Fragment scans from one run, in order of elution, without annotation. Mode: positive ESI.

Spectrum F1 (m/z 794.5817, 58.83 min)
{653.668, 100}; {183.971, 72}; {663.531, 37}; {735.648, 24}
{734.638, 9}; {750.770, 6}; {652.693, 5}; {526.388, 5}
{776.683, 3}; {607.563, 3}; {508.500, 2}

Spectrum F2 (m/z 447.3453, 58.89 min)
{289.102, 100}; {141.037, 75}; {307.195, 37}; {85.063, 22}
{99.033, 18}; {148.956, 9}; {287.754, 2}

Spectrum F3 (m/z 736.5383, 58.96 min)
{184.005, 100}; {663.575, 40}; {185.072, 35}; {719.753, 11}
{186.065, 10}; {718.764, 9}; {294.367, 7}; {701.492, 6}
{607.483, 5}; {676.740, 5}; {612.782, 3}; {657.553, 3}
{717.901, 2}; {675.588, 2}; {693.722, 2}; {648.681, 2}
{727.111, 2}; {480.521, 2}; {665.704, 2}; {651.575, 2}

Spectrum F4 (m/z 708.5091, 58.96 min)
{495.265, 100}; {551.327, 58}; {439.202, 20}; {607.389, 11}
{184.073, 3}

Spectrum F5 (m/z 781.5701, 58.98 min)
{184.073, 100}; {146.982, 77}; {599.499, 64}; {577.518, 40}
{723.492, 18}; {467.252, 4}; {598.548, 3}; {124.999, 2}

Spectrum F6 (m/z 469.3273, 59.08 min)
{329.157, 100}; {452.402, 70}; {451.401, 59}; {409.465, 16}
{330.215, 14}; {450.454, 11}; {411.384, 10}; {385.276, 7}
{433.419, 6}; {213.110, 5}; {395.380, 5}; {383.747, 5}
{408.676, 4}; {341.288, 4}; {427.307, 4}; {177.162, 4}
{436.695, 4}; {128.967, 4}; {460.898, 4}; {351.212, 4}
{171.086, 3}; {197.195, 3}; {391.288, 3}; {425.206, 3}
{199.196, 3}; {372.358, 3}; {368.197, 3}; {347.320, 2}
{325.228, 2}; {151.063, 2}; {227.087, 2}; {343.237, 2}
{379.112, 2}; {189.028, 2}; {434.384, 2}; {271.148, 2}

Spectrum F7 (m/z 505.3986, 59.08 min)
{285.232, 100}; {95.086, 99}; {270.279, 76}; {120.118, 73}
{298.014, 71}; {135.049, 62}

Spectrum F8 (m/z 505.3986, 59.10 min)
{487.567, 100}; {488.515, 16}; {445.518, 14}; {497.087, 14}
{469.524, 11}; {461.724, 7}; {447.500, 6}; {369.458, 6}
{306.243, 5}; {408.918, 5}; {375.449, 5}; {281.321, 5}
{470.455, 5}; {379.459, 5}; {154.050, 4}; {291.304, 4}
{243.288, 4}; {475.426, 4}; {311.183, 4}; {351.307, 4}
{407.471, 3}; {393.309, 3}; {381.422, 3}; {297.175, 3}
{342.336, 3}; {309.258, 3}; {496.419, 3}; {489.300, 3}
{423.505, 3}; {402.678, 3}; {179.116, 3}; {283.287, 3}
{298.253, 3}; {299.351, 3}; {462.875, 3}; {177.117, 3}

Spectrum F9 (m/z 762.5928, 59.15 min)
{184.010, 100}; {185.010, 18}; {663.547, 10}; {186.025, 8}
{744.828, 4}; {577.680, 3}

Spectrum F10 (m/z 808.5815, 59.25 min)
{146.982, 100}; {625.515, 68}; {184.073, 51}; {603.534, 46}
{749.507, 12}; {465.237, 5}; {95.085, 3}; {624.559, 3}
{467.253, 2}; {345.176, 2}; {263.236, 2}

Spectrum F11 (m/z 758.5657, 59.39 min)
{184.014, 100}; {699.727, 17}; {535.334, 9}; {507.413, 7}
{617.742, 4}; {698.608, 4}; {741.108, 3}; {603.757, 3}
{634.751, 3}; {502.491, 2}

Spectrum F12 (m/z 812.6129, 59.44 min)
{184.031, 100}; {752.715, 36}; {753.707, 30}; {627.749, 16}
{769.622, 13}; {185.034, 7}; {794.945, 7}; {207.940, 7}
{628.669, 5}; {528.314, 5}; {725.699, 5}; {754.832, 4}
{629.791, 4}; {751.695, 3}; {186.099, 3}; {795.722, 3}

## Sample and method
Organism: Papio anubis
MS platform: LTQ Orbitrap Velos (Thermo Scientific)
Preparation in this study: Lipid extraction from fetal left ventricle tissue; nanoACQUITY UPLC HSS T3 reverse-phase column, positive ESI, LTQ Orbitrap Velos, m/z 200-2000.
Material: fetal cardiac tissue
Dataset: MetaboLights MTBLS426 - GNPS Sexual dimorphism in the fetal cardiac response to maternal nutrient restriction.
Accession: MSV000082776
